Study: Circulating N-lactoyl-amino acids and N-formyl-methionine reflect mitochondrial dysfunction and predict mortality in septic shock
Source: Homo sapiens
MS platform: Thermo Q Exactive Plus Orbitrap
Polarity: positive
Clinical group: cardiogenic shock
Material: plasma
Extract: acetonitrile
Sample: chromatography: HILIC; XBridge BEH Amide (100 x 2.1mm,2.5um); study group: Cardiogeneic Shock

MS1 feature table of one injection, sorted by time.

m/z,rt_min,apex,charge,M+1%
311.069,2.41,3.9e4,-,-
142.086,2.43,5.5e5,1,8
412.284,2.43,4.2e5,1,28
363.239,2.43,3.5e5,1,27
170.079,2.43,1.2e5,-,-
104.992,2.43,1.0e5,-,-
137.046,2.43,8.2e4,-,-
251.077,2.43,7.8e4,-,-
95.024,2.43,7.7e4,-,-
134.081,2.43,7.6e4,-,-
112.051,2.43,7.2e4,-,-
524.274,2.43,5.6e4,-,-
147.076,2.43,5.4e4,-,-
157.097,2.43,5.1e4,-,-
313.085,2.43,4.7e4,-,-
270.043,2.43,3.9e4,-,-
131.090,2.43,3.5e4,-,-
182.079,2.45,8.3e5,1,7
360.101,2.45,2.4e5,1,20
228.069,2.45,1.4e5,-,-
129.066,2.45,1.2e5,-,-
187.058,2.45,1.1e5,-,-
240.024,2.45,5.9e4,-,-
238.107,2.45,5.5e4,-,-
490.290,2.45,5.5e4,-,-
198.053,2.45,4.6e4,-,-
145.097,2.47,1.1e5,-,-
500.275,2.47,9.0e4,-,-
109.032,2.47,8.6e4,-,-
284.139,2.51,1.0e5,1,20
167.056,2.51,8.2e4,-,-
273.059,2.51,4.1e4,-,-
476.348,2.51,4.0e4,-,-
327.168,2.54,3.5e5,1,18
343.142,2.54,8.5e4,-,-
96.044,2.54,6.1e4,-,-
476.275,2.54,5.2e4,-,-
167.079,2.56,4.4e5,1,6
384.274,2.56,9.4e4,-,-
208.097,2.58,3.5e4,-,-
302.232,2.60,4.7e5,1,16
101.071,2.60,5.6e4,-,-
330.227,2.60,5.6e4,-,-
613.299,2.60,4.9e4,1,39
213.123,2.60,3.5e4,-,-
312.217,2.62,8.0e5,1,18
102.066,2.62,5.4e5,1,4
470.287,2.62,2.3e5,1,28
86.096,2.62,2.1e5,-,-
336.217,2.62,1.5e5,-,-
188.014,2.62,1.2e5,-,-
388.306,2.62,9.8e4,1,27
326.196,2.62,9.1e4,-,-
234.043,2.62,7.0e4,-,-
486.261,2.62,5.0e4,1,35
140.068,2.62,4.5e4,-,-
134.117,2.62,4.0e4,-,-
86.060,2.64,6.5e5,-,-
313.152,2.64,7.5e4,-,-
232.064,2.64,6.8e4,-,-
567.079,2.64,6.0e4,1,26
90.037,2.64,5.1e4,-,-
80.948,2.64,3.8e4,-,-
113.071,2.66,9.4e4,-,-
180.088,2.66,6.6e4,-,-
171.088,2.66,4.5e4,-,-
95.060,2.66,3.6e4,-,-
358.258,2.68,5.7e5,1,21
167.093,2.68,5.1e5,-,-
150.058,2.68,4.9e5,-,-
199.082,2.68,1.7e5,1,10
221.064,2.68,7.9e4,-,-
507.047,2.68,6.2e4,-,-
208.111,2.68,5.5e4,-,-
132.048,2.68,4.2e4,-,-
146.081,2.70,3.7e5,-,-
81.033,2.70,1.2e5,-,-
85.028,2.70,1.0e5,-,-
356.243,2.70,7.3e4,1,24
291.252,2.70,6.8e4,-,-
211.119,2.70,6.6e4,-,-
139.050,2.70,6.0e4,-,-
526.264,2.70,5.8e4,-,-
290.230,2.70,4.6e4,-,-
228.077,2.70,4.2e4,-,-
87.063,2.70,3.9e4,-,-
310.220,2.70,3.4e4,-,-
450.321,2.72,4.1e5,1,29
300.217,2.72,2.5e5,1,15
524.073,2.72,1.7e5,1,22
267.077,2.72,1.2e5,-,-
107.967,2.72,8.2e4,-,-
331.015,2.72,6.1e4,-,-
135.044,2.72,5.6e4,-,-
310.187,2.72,4.3e4,-,-
495.222,2.72,4.2e4,1,38
283.051,2.72,3.9e4,-,-
248.168,2.72,3.7e4,-,-
247.107,2.72,3.5e4,-,-
144.927,2.72,3.5e4,-,-
512.334,2.74,7.4e5,-,-
142.061,2.74,3.7e5,1,5
291.170,2.74,9.3e4,1,19
128.953,2.74,7.8e4,-,-
572.288,2.74,7.2e4,1,34
158.081,2.74,4.6e4,-,-
168.096,2.74,4.4e4,-,-
310.182,2.74,3.9e4,-,-
301.154,2.74,3.6e4,-,-
168.063,2.77,1.2e5,-,-
245.095,2.77,6.9e4,-,-
199.108,2.77,6.9e4,-,-
514.340,2.77,3.7e4,-,-
204.134,2.79,2.5e5,1,10
235.119,2.81,1.3e5,1,14
189.055,2.81,4.4e4,-,-
84.081,2.81,3.7e4,-,-
171.149,2.83,5.2e5,-,-
513.338,2.83,2.1e5,-,-
529.029,2.83,1.1e5,1,26
212.103,2.83,9.1e4,-,-
302.162,2.83,6.8e4,-,-
526.070,2.83,6.6e4,-,-
550.290,2.83,6.4e4,1,26
167.074,2.83,6.0e4,-,-
432.310,2.85,2.9e5,-,-
271.165,2.85,1.3e5,-,-
198.062,2.85,1.1e5,-,-
263.102,2.85,1.1e5,1,16
234.085,2.85,8.6e4,-,-
134.081,2.85,3.5e4,-,-
534.316,2.87,2.4e5,1,27
137.046,2.87,7.0e4,-,-
132.987,2.87,6.5e4,-,-
215.103,2.87,4.6e4,-,-
140.082,2.89,2.3e5,1,7
414.300,2.89,1.9e5,-,-
174.055,2.89,9.3e4,-,-
419.061,2.89,7.8e4,-,-
135.997,2.89,4.7e4,-,-
430.161,2.89,3.5e4,-,-
240.003,2.91,2.8e5,-,-
488.277,2.91,4.6e4,1,34
181.069,2.93,3.1e5,-,-
433.314,2.93,8.9e4,-,-
245.186,2.93,6.9e4,-,-
191.053,2.93,5.5e4,-,-
407.225,2.93,3.6e4,-,-
479.228,2.95,3.3e5,1,26
472.303,2.95,2.5e5,1,27
359.124,2.95,1.1e5,-,-
143.081,2.95,1.0e5,-,-
273.094,2.95,7.8e4,-,-
254.100,2.95,5.2e4,-,-
386.124,2.95,5.1e4,-,-
375.098,2.95,4.4e4,-,-
265.116,2.95,4.3e4,-,-
187.108,2.95,3.7e4,-,-
110.071,2.95,3.7e4,-,-
166.072,2.97,1.7e5,-,-
188.054,2.97,9.0e4,-,-
308.085,2.99,9.5e5,1,11
324.059,2.99,6.4e5,1,11
137.071,2.99,3.8e5,1,8
341.156,2.99,1.7e5,1,13
500.178,2.99,6.1e4,1,35
185.092,2.99,5.3e4,-,-
135.092,2.99,3.7e4,-,-
203.089,2.99,3.5e4,-,-
590.181,2.99,3.4e4,-,-
321.059,3.02,7.6e5,1,11
154.061,3.02,7.5e5,1,6
286.103,3.02,4.9e5,1,13
100.112,3.02,1.3e5,-,-
202.047,3.02,7.1e4,-,-
587.182,3.02,4.9e4,-,-
312.217,3.04,5.4e5,-,-
283.103,3.04,4.4e5,1,11
136.062,3.04,2.9e5,1,7
581.239,3.04,2.0e5,-,-
293.147,3.04,1.2e5,-,-
246.108,3.04,1.0e5,-,-
605.236,3.04,9.0e4,1,38
141.139,3.04,6.2e4,-,-
477.213,3.04,6.1e4,-,-
509.125,3.04,4.8e4,-,-
784.295,3.04,4.8e4,1,47
328.211,3.04,4.0e4,-,-
603.221,3.04,4.0e4,1,43
403.087,3.06,4.0e5,-,-
202.180,3.06,3.5e5,1,12
582.244,3.06,1.4e5,-,-
583.756,3.06,1.1e5,-,-
145.076,3.06,8.2e4,-,-
218.081,3.06,5.4e4,-,-
665.244,3.06,5.4e4,1,43
687.226,3.06,4.7e4,-,-
295.107,3.06,4.3e4,-,-
216.123,3.06,4.1e4,-,-
146.060,3.08,1.8e5,-,-
202.086,3.08,8.9e4,-,-
464.129,3.08,4.5e4,-,-
829.391,3.08,3.9e4,-,-
269.126,3.10,7.4e5,1,14
285.100,3.10,2.8e5,-,-
104.992,3.10,1.4e5,-,-
515.262,3.10,5.3e4,-,-
175.002,3.12,8.9e5,1,6
425.069,3.12,3.9e5,1,20
174.102,3.12,1.8e5,-,-
308.184,3.12,9.4e4,-,-
200.054,3.12,9.2e4,-,-
626.109,3.12,6.9e4,-,-
235.108,3.12,6.4e4,-,-
441.124,3.12,5.1e4,-,-
641.213,3.12,4.4e4,-,-
115.068,3.14,6.8e5,-,-
295.066,3.14,2.6e5,-,-
138.043,3.14,1.9e5,-,-
257.149,3.14,1.7e5,-,-
441.043,3.14,1.3e5,-,-
226.068,3.14,1.0e5,-,-
286.188,3.14,8.6e4,-,-
181.009,3.14,8.5e4,-,-
162.055,3.14,8.3e4,-,-
87.055,3.14,5.8e4,-,-
267.009,3.14,4.8e4,-,-
438.038,3.14,4.7e4,-,-
111.092,3.14,4.6e4,-,-
335.160,3.14,4.5e4,-,-
273.084,3.14,3.7e4,-,-
285.071,3.14,3.6e4,-,-
263.139,3.14,3.6e4,-,-
190.050,3.16,5.1e5,-,-
248.141,3.16,2.8e5,-,-
223.096,3.16,1.0e5,-,-
317.056,3.16,7.0e4,-,-
493.280,3.16,5.4e4,-,-
479.201,3.16,4.8e4,-,-
182.081,3.16,3.9e4,-,-
313.085,3.16,3.4e4,-,-
257.113,3.18,6.4e5,-,-
80.948,3.18,4.4e5,-,-
146.060,3.18,3.7e5,-,-
396.162,3.18,3.0e5,-,-
360.274,3.18,2.9e5,1,17
120.044,3.18,2.1e5,-,-
138.055,3.18,2.1e5,-,-
144.081,3.18,1.8e5,-,-
96.922,3.18,1.6e5,-,-
402.284,3.18,1.4e5,-,-
195.076,3.18,1.4e5,-,-
186.076,3.18,9.9e4,-,-
143.073,3.18,7.4e4,-,-
484.289,3.18,5.3e4,-,-
484.304,3.18,4.7e4,-,-
332.243,3.20,7.7e5,1,21
114.056,3.20,5.0e5,-,-
158.117,3.20,3.1e5,-,-
245.077,3.20,2.6e5,-,-
274.201,3.20,2.4e5,-,-
82.945,3.20,1.9e5,-,-
370.208,3.20,1.3e5,-,-
104.107,3.20,1.2e5,-,-
152.022,3.22,6.6e5,-,-
370.171,3.22,6.1e5,-,-
265.081,3.22,1.5e5,-,-
114.079,3.24,9.1e5,-,-
227.134,3.24,6.6e5,-,-
229.129,3.24,5.3e5,-,-
307.065,3.24,4.5e5,-,-
100.076,3.24,3.6e5,-,-
397.244,3.24,2.5e5,-,-
155.093,3.24,2.3e5,-,-
177.074,3.24,1.3e5,-,-
92.037,3.24,1.2e5,-,-
226.082,3.26,3.6e5,-,-
227.140,3.26,3.4e5,-,-
358.258,3.26,2.4e5,-,-
194.006,3.26,2.1e5,-,-
227.011,3.26,2.0e5,-,-
112.050,3.27,3.1e5,-,-
302.196,3.27,2.1e5,-,-
71.048,3.27,1.6e5,-,-
339.141,3.29,6.6e5,-,-
86.071,3.29,4.6e5,-,-
99.043,3.29,3.4e5,-,-
371.167,3.29,2.5e5,-,-
279.131,3.29,2.1e5,-,-
258.108,3.29,1.4e5,-,-
170.092,3.31,1.3e5,-,-
208.133,3.31,1.0e5,-,-
114.084,3.35,6.3e5,-,-
200.074,3.35,1.8e5,-,-
356.192,3.35,8.4e4,-,-
248.058,3.37,2.2e5,-,-
90.091,3.37,1.1e5,-,-
255.145,3.37,1.0e5,-,-
190.050,3.37,6.9e4,-,-
79.227,3.39,8.5e4,-,-
312.130,3.41,9.4e5,1,14
88.076,3.41,4.1e5,1,6
180.088,3.41,3.2e5,-,-
127.039,3.41,2.7e5,-,-
181.086,3.41,2.2e5,-,-
111.055,3.41,1.2e5,-,-
251.102,3.41,1.2e5,-,-
102.066,3.41,1.0e5,-,-
79.006,3.41,7.9e4,-,-
447.051,3.41,7.1e4,-,-
149.071,3.41,6.5e4,-,-
586.272,3.41,6.3e4,-,-
220.133,3.41,5.7e4,-,-
230.140,3.41,5.6e4,-,-
317.149,3.41,4.6e4,-,-
181.061,3.43,9.8e5,1,7
142.086,3.43,7.6e5,1,8
257.149,3.43,5.5e5,1,12
229.082,3.43,4.9e5,1,6
194.117,3.43,3.9e5,-,-
272.185,3.43,3.6e5,1,12
223.096,3.43,3.3e5,1,14
133.049,3.43,2.8e5,-,-
160.133,3.43,2.0e5,-,-
156.077,3.43,2.0e5,-,-
157.061,3.43,1.9e5,-,-
211.071,3.43,1.8e5,-,-
97.028,3.43,1.6e5,-,-
248.128,3.43,1.0e5,-,-
585.270,3.43,9.8e4,-,-
269.074,3.43,8.5e4,-,-
479.228,3.43,8.1e4,-,-
96.044,3.43,8.0e4,-,-
79.450,3.43,7.4e4,-,-
152.057,3.43,7.3e4,-,-
210.133,3.43,6.1e4,-,-
212.074,3.43,5.0e4,-,-
351.066,3.43,4.7e4,-,-
175.053,3.43,4.0e4,-,-
122.096,3.45,1.0e5,-,-
254.117,3.45,7.8e4,-,-
116.045,3.45,6.3e4,-,-
135.055,3.45,5.0e4,-,-
91.054,3.47,2.1e5,-,-
159.051,3.47,1.8e5,-,-
122.023,3.47,1.2e5,-,-
83.085,3.47,9.5e4,-,-
174.149,3.47,5.8e4,-,-
182.117,3.47,4.9e4,-,-
139.050,3.49,3.8e5,-,-
125.163,3.49,2.8e5,-,-
376.096,3.49,2.4e5,1,20
259.092,3.49,2.3e5,-,-
665.244,3.49,1.7e5,1,37
224.128,3.49,1.3e5,-,-
179.147,3.49,1.1e5,-,-
176.128,3.49,1.0e5,-,-
79.228,3.49,9.7e4,-,-
79.006,3.49,7.6e4,-,-
223.071,3.49,6.3e4,-,-
318.227,3.49,5.1e4,-,-
165.076,3.49,4.8e4,-,-
233.128,3.49,4.0e4,-,-
193.061,3.49,3.5e4,-,-
361.273,3.51,5.1e4,-,-
163.042,3.54,1.0e6,1,7
603.292,3.54,3.1e5,1,30
621.303,3.54,1.8e5,1,31
303.086,3.54,1.8e5,1,19
143.081,3.54,1.3e5,-,-
591.317,3.54,9.6e4,-,-
404.300,3.54,6.8e4,-,-
583.324,3.54,5.9e4,-,-
206.102,3.54,5.9e4,-,-
581.309,3.54,4.6e4,-,-
479.118,3.54,4.6e4,-,-
127.073,3.54,4.6e4,-,-
171.088,3.54,4.4e4,-,-
638.328,3.54,4.0e4,-,-
126.066,3.56,4.8e5,-,-
154.072,3.56,3.7e5,-,-
133.032,3.56,2.2e5,-,-
579.292,3.56,1.5e5,-,-
199.082,3.56,1.4e5,-,-
102.128,3.56,1.2e5,-,-
207.049,3.56,1.1e5,-,-
285.026,3.56,9.7e4,-,-
597.303,3.56,8.3e4,-,-
110.071,3.56,7.9e4,-,-
377.145,3.56,7.7e4,-,-
192.069,3.56,7.5e4,-,-
120.011,3.56,7.3e4,-,-
234.040,3.56,5.8e4,-,-
416.316,3.56,5.3e4,-,-
87.092,3.56,5.0e4,-,-
112.087,3.56,4.9e4,-,-
82.053,3.56,4.7e4,-,-
402.285,3.56,4.2e4,-,-
103.021,3.56,4.0e4,-,-
220.108,3.56,3.9e4,-,-
